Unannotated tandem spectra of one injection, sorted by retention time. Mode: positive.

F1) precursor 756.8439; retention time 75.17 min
69.0703:4 80.9485:24 82.9457:5 90.9770:60 158.9642:31 168.0779:6 169.9960:5 184.0737:37 216.9224:34 226.9510:36 687.4786:5 688.4836:100 689.4885:21 699.6556:4

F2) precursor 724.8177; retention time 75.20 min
90.9772:88 158.9643:46 216.9234:35 226.9513:51 454.7240:84 456.7008:43 468.7395:100 482.7549:87 484.7360:40 502.7426:44 504.7838:39 562.6892:42 576.7071:36 590.7242:33

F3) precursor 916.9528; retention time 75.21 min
80.9483:20 90.9771:83 146.9821:30 158.9643:51 216.9231:48 226.9518:100 337.8435:8 381.8727:35 395.8861:77 409.9005:47 456.7891:10 470.8040:11 498.8379:10 687.4763:11

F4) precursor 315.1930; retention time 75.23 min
62.9823:5 90.9774:6 102.9488:11 144.9953:8 163.0061:11 240.2326:5 254.2119:100 254.2481:57 255.1572:5 255.2141:8 255.2516:5 268.2640:5 269.2672:33 270.2430:6

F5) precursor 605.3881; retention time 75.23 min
53.9916:1 62.9823:1 80.9484:6 82.9453:1 90.9771:10 128.9532:1 158.9644:3 198.9556:1 206.8945:2 216.9227:11 218.9198:1 226.9518:3 605.3879:100

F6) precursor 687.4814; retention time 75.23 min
62.9825:1 80.9484:6 81.0705:1 82.9456:3 90.9771:14 151.9852:3 158.9640:8 169.9954:22 216.9223:5 218.9192:5 226.9512:9 237.2227:1 484.7825:1 687.4809:100

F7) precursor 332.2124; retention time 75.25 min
98.9846:3 268.2635:4 269.2669:9 270.2699:32 271.2726:3 322.9030:2 332.2125:100

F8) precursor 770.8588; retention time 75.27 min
90.9772:28 158.9642:33 184.0734:25 216.9227:20 226.9517:100 454.7246:16 468.7391:40 482.7545:90 496.7706:65 498.7496:23 516.7598:23 530.7782:13 558.8094:13 572.8240:19

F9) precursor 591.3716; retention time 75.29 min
57.0705:1 57.9236:1 80.9484:7 82.9453:1 90.9772:15 124.0805:1 158.9642:6 216.9218:6 226.9523:6 311.2569:1 545.3630:4 591.3715:100

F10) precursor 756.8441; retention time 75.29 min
80.9485:27 90.9772:66 158.9639:41 169.9954:5 184.0733:33 216.9229:38 218.9197:5 226.9517:43 379.8988:4 427.2114:5 565.6143:5 687.4836:6 688.4841:100 689.4873:21

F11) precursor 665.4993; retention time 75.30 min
80.9485:3 90.9772:9 101.9719:2 130.0031:23 148.0135:100 158.9644:4 198.9572:5 216.9235:4 226.9518:7 540.4759:60 541.4781:9 548.6755:2 558.4861:74 559.4898:12

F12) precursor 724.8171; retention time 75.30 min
90.9771:84 158.9644:43 226.9515:40 454.7233:78 456.7007:45 468.7386:96 482.7548:100 484.7330:35 502.7410:31 504.7810:41 505.7483:31 549.8101:29 562.6919:43 576.7115:46

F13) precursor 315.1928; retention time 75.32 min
62.9825:5 90.9772:5 102.9488:7 116.9642:5 144.9955:7 163.0059:8 240.2329:4 254.2120:100 254.2481:49 255.1570:5 255.2145:7 268.2643:5 269.2668:30 270.2432:5

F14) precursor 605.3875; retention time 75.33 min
59.0500:1 69.0582:1 80.9483:7 82.9454:1 90.9772:8 142.0421:1 158.9646:4 182.1980:1 206.8940:1 216.9227:10 226.9521:4 227.9948:1 378.0184:1 605.3876:100

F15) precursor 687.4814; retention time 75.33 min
62.9826:1 80.9485:5 82.9458:3 90.9771:14 101.0046:1 134.0971:1 151.9855:5 158.9640:6 169.9954:18 216.9218:6 218.9191:7 226.9518:7 288.9225:1 687.4817:100

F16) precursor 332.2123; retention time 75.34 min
98.9846:3 268.2634:3 269.2669:9 270.2699:31 271.2729:3 322.9017:2 332.2123:100

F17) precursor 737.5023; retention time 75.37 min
80.9486:6 82.9457:2 90.9771:17 120.9664:4 146.9817:2 158.9635:9 164.0080:3 216.9238:6 226.9521:12 432.8430:1 496.7204:2 595.4748:1 596.4756:2 737.5030:100

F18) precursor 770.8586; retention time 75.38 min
90.9772:33 158.9642:32 184.0732:26 216.9228:21 226.9516:97 454.7247:14 468.7396:43 482.7541:100 496.7702:73 498.7509:25 516.7593:27 530.7753:13 558.8051:14 572.8218:26

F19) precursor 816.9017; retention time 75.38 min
80.9484:36 90.9771:96 158.9647:44 216.9228:38 226.9511:69 372.7693:33 386.7828:45 400.8022:33 414.8148:37 434.8066:35 448.8221:27 481.8738:29 495.8887:100 496.7708:51

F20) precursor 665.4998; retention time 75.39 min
80.9484:3 90.9770:7 130.0031:21 148.0134:100 158.9642:4 198.9567:5 216.9233:3 226.9515:6 500.4830:3 540.4754:56 541.4784:9 548.6765:3 558.4859:75 559.4898:13

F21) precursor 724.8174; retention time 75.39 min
90.9772:85 158.9642:45 216.9227:34 226.9512:63 454.7223:75 456.7034:46 468.7387:90 482.7540:100 484.7330:45 502.7427:39 504.7812:36 519.7648:40 562.6913:44 576.7079:40

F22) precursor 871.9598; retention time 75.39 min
80.9485:16 90.9770:50 146.9823:7 158.9641:22 216.9221:20 226.9519:35 423.8338:7 437.8506:7 481.8736:31 483.8535:12 494.8939:7 495.8887:100 496.8919:17 687.4800:13

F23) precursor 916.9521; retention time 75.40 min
80.9485:17 90.9772:63 146.9823:21 158.9642:46 216.9224:31 226.9518:100 319.8353:9 337.8455:9 381.8709:37 395.8864:67 409.9007:40 456.7872:9 470.8038:10 484.8171:18

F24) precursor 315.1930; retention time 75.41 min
62.9825:5 90.9771:5 102.9485:9 116.9640:5 144.9946:6 163.0053:8 240.2333:6 254.2119:100 254.2480:50 255.1572:6 255.2140:7 269.2670:32 270.2432:6 270.2713:5

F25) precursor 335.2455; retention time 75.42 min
62.9825:17 80.9485:17 90.9771:18 102.9486:9 132.9592:9 208.8845:8 219.8757:11 220.8839:9 238.2166:66 274.1933:100 303.1413:33 308.8071:9 320.9052:10 324.9005:10

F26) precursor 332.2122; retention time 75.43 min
98.9845:3 268.2636:4 269.2669:9 270.2699:32 271.2725:3 322.9024:2 332.2123:100

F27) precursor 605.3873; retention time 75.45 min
54.0320:1 56.9056:1 80.9484:8 82.9454:2 90.9018:1 90.9772:7 158.9642:3 198.9566:1 198.9755:1 206.8941:1 216.9227:11 226.9519:4 392.9494:1 605.3879:100

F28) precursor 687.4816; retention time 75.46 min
62.9826:1 80.9484:7 82.9455:1 90.9771:13 151.9853:5 158.9640:7 169.9955:20 174.9008:1 216.9227:6 218.9196:5 226.9515:9 230.9404:1 399.3888:1 687.4812:100

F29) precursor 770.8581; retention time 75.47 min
66.9083:14 90.9770:35 158.9640:30 184.0733:32 216.9228:20 226.9515:100 454.7221:17 468.7386:42 482.7541:90 496.7707:71 498.7502:24 516.7604:28 530.7762:14 572.8214:20

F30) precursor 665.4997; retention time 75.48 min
80.9484:2 90.9772:7 130.0029:19 148.0134:100 158.9641:4 198.9565:4 216.9227:4 226.9518:7 500.4815:3 540.4757:51 541.4786:8 548.6774:3 558.4859:73 559.4904:11

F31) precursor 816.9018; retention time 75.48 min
80.9485:32 90.9771:82 158.9642:54 216.9231:44 226.9516:66 386.7863:38 400.8000:27 406.7742:28 414.8137:38 420.7908:26 434.8091:41 448.8221:28 495.8905:100 496.7695:34

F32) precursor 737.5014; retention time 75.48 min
80.9486:6 82.9454:2 90.9772:15 120.9668:3 158.9646:8 164.0092:4 216.9238:5 218.9208:1 226.9521:12 339.1597:1 560.6938:1 595.4652:2 596.4755:2 737.5031:100

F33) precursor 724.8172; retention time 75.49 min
90.9772:81 158.9640:44 216.9230:32 226.9517:56 454.7219:82 456.7027:45 468.7378:94 482.7540:100 484.7318:41 502.7424:39 504.7811:37 549.8080:36 562.6920:46 576.7088:33

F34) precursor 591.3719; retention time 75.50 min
62.0838:1 80.9483:5 82.9452:1 90.9770:10 158.9637:5 172.9799:1 216.9216:2 226.9513:3 387.0113:1 545.3681:5 591.3699:100

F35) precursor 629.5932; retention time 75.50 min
59.0499:5 80.9485:22 82.9455:6 90.9771:57 158.9641:30 216.9231:19 218.9214:4 226.9514:38 240.2325:91 268.2635:100 269.2658:4 301.1412:27 301.2850:30 329.3157:27

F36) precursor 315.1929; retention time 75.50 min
84.0814:4 90.9772:6 102.9485:9 144.9951:7 163.0058:11 240.2330:5 254.2120:100 254.2482:62 255.1571:6 255.2145:8 268.2639:5 269.2671:33 270.2432:7 270.2704:5

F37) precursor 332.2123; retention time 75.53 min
98.9846:2 268.2636:3 269.2669:9 270.2699:32 271.2727:3 322.9026:2 332.2123:100

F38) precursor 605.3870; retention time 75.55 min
62.9823:1 80.9483:7 82.9452:1 90.9770:8 158.9642:4 206.8938:1 216.9226:11 226.9508:4 248.9214:1 294.9563:1 505.2976:1 576.6237:1 605.3868:100

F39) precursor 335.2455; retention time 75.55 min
62.9825:17 80.9485:19 90.9772:19 116.9641:8 119.9512:7 132.9587:10 163.0060:8 219.8752:15 238.2168:73 274.1933:100 303.1417:36 308.8085:10 320.9054:11 324.8997:9

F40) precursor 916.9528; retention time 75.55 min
80.9484:19 86.0970:16 90.9771:69 146.9819:19 158.9644:40 216.9223:31 218.9191:13 226.9515:100 337.8457:16 367.8565:8 381.8711:34 395.8866:59 409.9023:41 498.8351:8

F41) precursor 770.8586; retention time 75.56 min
80.9484:11 90.9772:35 158.9642:30 184.0733:25 216.9227:20 226.9517:100 468.7387:41 482.7545:80 496.7706:58 498.7486:27 516.7615:22 558.8031:10 572.8210:20 578.7972:11

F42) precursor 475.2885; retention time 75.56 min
80.9479:2 90.9771:3 107.0495:2 149.0590:1 220.8826:1 261.8846:1 294.9927:1 308.8046:1 313.1963:1 322.9520:2 339.1577:3 429.2830:7 431.2141:1 475.2832:100

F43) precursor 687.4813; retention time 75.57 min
59.0502:1 80.9485:5 82.9457:2 90.9772:17 151.9855:4 158.9642:7 169.9954:19 198.9569:1 216.9236:6 218.9196:6 226.9512:7 239.0908:1 322.7894:1 687.4813:100

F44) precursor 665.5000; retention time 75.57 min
80.9485:3 90.9772:9 101.9722:3 130.0030:21 148.0135:100 158.9642:4 198.9562:5 216.9232:4 226.9515:8 500.4845:3 540.4756:60 541.4788:8 558.4861:81 559.4882:13

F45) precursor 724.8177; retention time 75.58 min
66.9475:38 80.9484:33 90.9772:84 158.9647:41 226.9517:54 454.7236:91 456.7018:47 468.7380:90 482.7541:100 484.7316:41 502.7449:37 522.7309:35 562.6918:45 576.7092:46

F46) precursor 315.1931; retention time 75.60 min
62.9825:5 90.9773:5 102.9487:9 116.9641:5 144.9949:6 163.0061:9 254.2121:100 254.2483:53 255.1576:4 255.2148:6 268.2636:7 269.2672:33 270.2456:6 270.2705:6

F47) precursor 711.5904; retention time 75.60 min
80.9482:33 90.9771:100 120.9664:46 158.9642:50 164.0086:47 216.9229:29 218.9210:6 226.9513:54 548.4778:20 570.4568:19 571.4695:6 624.4084:6 687.4872:6 711.5894:83

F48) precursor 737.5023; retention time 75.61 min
57.0344:2 80.9484:7 90.9772:18 120.9665:6 146.9823:2 158.9638:9 164.0092:2 198.9576:2 198.9750:2 216.9234:7 218.9214:2 226.9520:10 596.4764:2 737.5042:100

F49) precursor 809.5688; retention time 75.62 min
80.9483:17 86.0970:21 90.9771:41 146.9818:58 158.9642:22 179.0322:16 216.9229:46 226.9518:42 244.0711:20 287.0896:20 625.5159:15 735.5316:100 736.5340:26 809.5637:69

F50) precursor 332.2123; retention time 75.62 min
98.9847:2 268.2634:4 269.2668:9 270.2700:33 271.2727:3 322.9019:2 332.2124:100

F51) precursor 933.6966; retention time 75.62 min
80.9486:8 90.9771:24 158.9641:19 216.9239:13 226.9514:24 504.8084:7 797.5259:12 859.6560:9 873.6766:19 887.6528:9 902.6734:40 903.6821:92 904.6881:24 933.6952:100

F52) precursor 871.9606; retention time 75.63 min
80.9486:7 90.9772:62 158.9648:25 216.9230:24 226.9512:37 369.9109:8 423.8324:15 437.8492:14 469.8378:8 481.8758:27 494.8950:14 495.8903:100 496.8932:15 687.4777:14

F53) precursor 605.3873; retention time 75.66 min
62.9825:1 80.9484:5 82.9458:1 90.9771:7 128.9536:1 158.9642:4 206.8943:3 216.9226:11 218.9207:1 226.9514:3 605.3878:100

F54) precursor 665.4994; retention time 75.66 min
80.9485:3 90.9771:9 101.9720:2 130.0030:22 148.0134:100 158.9646:5 198.9569:4 216.9227:4 226.9516:7 540.4757:62 541.4796:10 548.6783:3 558.4860:76 559.4897:12

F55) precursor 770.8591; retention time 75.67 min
80.9484:13 90.9772:36 158.9642:26 184.0739:25 216.9229:20 226.9515:100 468.7387:39 482.7544:91 484.7337:13 496.7700:66 498.7495:29 516.7587:30 558.8089:13 572.8234:18

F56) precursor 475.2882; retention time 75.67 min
80.9484:2 82.9452:1 90.9772:4 107.0490:2 142.9375:1 158.9636:1 220.8829:1 294.9915:2 313.1955:1 322.9491:2 323.9211:1 339.1566:4 429.2836:6 475.2829:100

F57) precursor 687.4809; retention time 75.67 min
62.9824:1 80.9486:5 82.9455:1 90.9771:15 151.9853:5 158.9639:7 169.9954:19 216.9233:4 218.9209:4 226.9512:8 318.1513:1 615.8187:1 628.3934:1 687.4821:100

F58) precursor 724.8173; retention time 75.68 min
90.9771:64 158.9639:31 216.9224:29 226.9516:47 440.7030:29 454.7220:70 456.7017:40 468.7395:100 482.7538:100 484.7329:39 502.7445:33 504.7802:32 562.6933:41 576.7101:42

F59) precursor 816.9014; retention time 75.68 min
90.9772:82 158.9642:32 216.9224:40 226.9521:59 386.7849:28 400.8019:34 414.8178:48 420.7906:37 434.8062:38 437.8505:29 448.8214:42 481.8737:29 495.8891:100 496.7685:32

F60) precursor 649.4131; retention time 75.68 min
62.9825:2 80.9483:9 82.9456:2 90.9772:31 158.9640:19 172.9806:2 216.9230:10 218.9207:3 226.9512:14 240.9677:3 502.1908:2 527.3984:2 546.6884:2 649.4208:100

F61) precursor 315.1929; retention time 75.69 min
66.9501:4 90.9771:5 102.9487:10 116.9644:5 144.9950:6 163.0058:8 254.2119:100 254.2482:46 255.1580:5 255.2149:7 268.2642:4 269.2672:31 270.2429:6 270.2707:4

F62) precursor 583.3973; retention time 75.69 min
62.9823:3 80.9485:12 82.9455:4 90.9772:30 158.9645:18 191.8575:2 216.9232:3 226.9518:22 243.9432:2 491.1934:3 510.8302:2 515.2645:15 516.2654:3 583.3972:100

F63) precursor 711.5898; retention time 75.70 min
80.9484:29 90.9772:100 120.9666:49 158.9644:59 164.0084:37 216.9224:37 218.9212:9 226.9517:64 243.9416:6 548.4753:29 570.4581:11 571.4659:7 687.4772:9 711.5871:58

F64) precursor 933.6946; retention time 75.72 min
90.9771:9 158.9640:6 226.9519:8 271.0945:6 382.3217:5 450.3852:5 543.3419:6 859.6603:6 873.6729:15 887.6503:10 902.6748:42 903.6824:80 904.6854:20 933.6946:100

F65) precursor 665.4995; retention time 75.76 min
80.9485:4 90.9772:8 130.0030:23 148.0135:100 158.9643:4 198.9568:5 216.9224:3 218.9206:2 226.9520:7 540.4756:54 541.4786:9 548.6753:3 558.4858:76 559.4886:14

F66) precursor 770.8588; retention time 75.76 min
90.9771:28 158.9642:29 184.0739:23 216.9228:17 226.9517:100 454.7212:13 468.7393:39 482.7543:86 496.7704:70 498.7493:30 516.7596:25 558.8084:14 572.8217:17 578.7944:13

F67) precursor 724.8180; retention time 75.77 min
80.9484:37 90.9772:74 158.9642:44 226.9516:52 454.7223:91 456.7018:49 468.7388:100 482.7541:99 484.7334:52 502.7447:37 504.7820:34 519.7609:35 562.6896:61 576.7097:54

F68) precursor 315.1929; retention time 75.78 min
62.9826:4 84.0813:5 90.9772:5 102.9487:9 116.9643:4 144.9952:8 163.0058:8 254.2122:100 254.2484:51 255.2152:7 255.2514:4 269.2671:29 270.2432:5 270.2714:4

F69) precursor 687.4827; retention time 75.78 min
80.9485:7 82.9456:2 90.9771:16 107.9680:1 151.9854:4 158.9639:8 169.9955:18 216.9227:6 218.9193:6 226.9517:10 290.0105:1 570.8403:1 669.4634:1 687.4822:100

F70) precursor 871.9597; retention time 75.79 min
80.9485:15 90.9772:51 146.9819:7 158.9639:22 216.9233:22 226.9516:37 423.8322:17 437.8476:14 469.8351:6 481.8734:26 483.8508:8 495.8895:100 496.8910:20 687.4775:18

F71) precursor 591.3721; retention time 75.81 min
80.9484:5 86.9647:1 90.9772:14 109.9633:1 158.9642:6 162.2006:1 172.9811:1 216.9220:3 226.9519:5 350.8764:1 440.4417:1 545.3644:5 546.3575:1 591.3709:100

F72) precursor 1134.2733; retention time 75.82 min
80.9486:5 90.9772:16 102.9097:1 158.9640:8 171.1318:1 216.9239:5 226.9517:14 311.7849:1 350.2166:1 352.8980:2 687.4855:4 786.4986:2 1130.1780:1 1134.2729:100

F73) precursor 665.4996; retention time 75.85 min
80.9485:3 90.9771:8 101.9718:3 130.0030:19 148.0134:100 158.9643:4 198.9570:4 216.9227:4 226.9519:7 540.4755:56 541.4780:10 548.6748:3 558.4857:73 559.4885:12

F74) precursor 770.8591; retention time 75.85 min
90.9771:33 158.9641:32 184.0733:24 216.9228:24 226.9515:100 454.7217:14 468.7379:44 482.7542:84 496.7702:74 498.7504:28 516.7590:26 558.8062:15 572.8205:19 578.7961:13

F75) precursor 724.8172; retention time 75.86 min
90.9771:77 158.9640:39 216.9226:33 226.9517:46 454.7241:74 456.7014:47 468.7389:94 482.7542:100 484.7334:43 502.7380:38 504.7804:41 562.6910:38 576.7067:57 590.7207:35

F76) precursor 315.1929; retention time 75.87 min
62.9824:5 84.0815:5 102.9488:10 116.9641:5 144.9951:6 163.0058:9 240.2318:6 254.2119:100 254.2481:52 255.1572:6 255.2145:8 269.2668:35 270.2428:6 270.2714:6

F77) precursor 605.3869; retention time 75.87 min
57.0702:1 80.9484:5 90.9772:8 158.9637:4 161.9547:1 206.8937:2 216.9226:11 226.9515:3 308.3763:1 437.9987:1 558.7628:1 581.7466:1 605.3887:100

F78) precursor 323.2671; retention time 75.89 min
82.0269:2 136.0737:2 208.8836:3 220.8839:5 236.8790:2 248.8792:2 250.8954:2 262.2143:100 263.2177:10 264.2304:4 264.9093:2 295.9285:2 308.2435:5 323.2666:17

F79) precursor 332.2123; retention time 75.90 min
98.9846:2 268.2632:4 269.2668:9 270.2699:33 271.2727:3 322.9031:2 332.2123:100

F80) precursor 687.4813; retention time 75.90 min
80.9485:6 81.0699:1 82.9455:1 90.9771:13 151.9850:5 158.9645:8 169.9954:23 216.9222:6 218.9203:6 226.9514:10 433.7512:1 508.9767:1 535.3104:1 687.4816:100

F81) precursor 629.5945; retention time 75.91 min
80.9483:28 82.9455:6 90.9771:58 158.9644:32 216.9226:26 218.9204:7 226.9518:39 240.2323:89 268.2635:100 269.2677:6 301.1407:29 301.2856:23 329.3157:26 610.5912:7

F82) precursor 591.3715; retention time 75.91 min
80.9481:4 82.9452:1 89.0601:1 90.9771:12 158.9641:6 213.9416:1 216.9219:4 226.9517:6 294.9554:1 358.1454:1 371.8343:1 412.3294:1 545.3633:4 591.3710:100

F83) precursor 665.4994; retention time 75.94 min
90.9771:8 130.0030:20 148.0134:100 158.9644:6 198.9571:5 216.9227:4 226.9520:6 500.4815:3 540.4755:59 541.4784:8 548.6758:4 558.4858:75 559.4887:13 562.6898:2

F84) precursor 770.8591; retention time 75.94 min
80.9486:11 90.9772:33 158.9642:34 184.0735:19 216.9222:17 226.9516:100 468.7386:42 482.7542:84 496.7701:63 498.7496:26 516.7601:27 558.8084:13 572.8226:24 578.7949:11

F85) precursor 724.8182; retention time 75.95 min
90.9772:76 158.9644:43 226.9514:52 454.7239:75 456.7011:50 468.7386:100 482.7544:83 484.7336:35 502.7415:30 504.7822:33 519.7613:34 548.6754:33 562.6943:51 576.7073:44

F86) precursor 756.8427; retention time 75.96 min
80.9483:29 82.9455:5 90.9773:83 144.8503:5 158.9644:38 168.0782:6 169.9956:6 184.0739:38 198.9566:5 216.9229:32 218.9204:9 226.9520:51 688.4830:100 689.4865:22

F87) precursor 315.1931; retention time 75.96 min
62.9825:5 90.9771:4 102.9486:9 144.9952:5 163.0060:9 215.0900:4 240.2329:5 254.2120:100 254.2482:50 255.1574:5 255.2156:7 269.2670:32 270.2430:6 270.2710:5

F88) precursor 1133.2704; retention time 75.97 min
80.9484:2 90.9773:16 158.9643:12 167.9801:2 216.9235:6 226.9519:16 352.8986:2 687.4852:4 770.5041:2 786.5064:2 796.5225:2 1082.3986:2 1118.2686:2 1133.2706:100

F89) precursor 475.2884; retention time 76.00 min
80.9483:2 90.9773:3 107.0495:1 142.9386:1 149.0597:1 220.8844:1 294.9938:2 308.9727:1 313.1983:1 322.9521:2 339.1576:5 429.2825:7 431.2174:1 475.2828:100

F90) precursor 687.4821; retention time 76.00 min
50.0721:1 62.9824:1 80.9485:7 82.9455:2 90.9771:17 151.9851:2 158.9639:9 169.9955:21 216.9220:7 218.9202:6 226.9515:10 237.1102:1 440.4620:1 687.4808:100

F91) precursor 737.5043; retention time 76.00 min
62.9823:1 71.0860:1 80.9485:6 90.9772:16 120.9665:2 158.9645:9 164.0091:2 216.9240:6 226.9520:10 339.1598:2 494.7400:1 595.4714:2 654.1523:1 737.5035:100

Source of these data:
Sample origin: Bathymodiolus puteoserpentis
Mass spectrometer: Q Exactive
Preparation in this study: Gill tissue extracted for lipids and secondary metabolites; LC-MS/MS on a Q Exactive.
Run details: material: gill tissue
Project: Bathymodiolus comp
Accession: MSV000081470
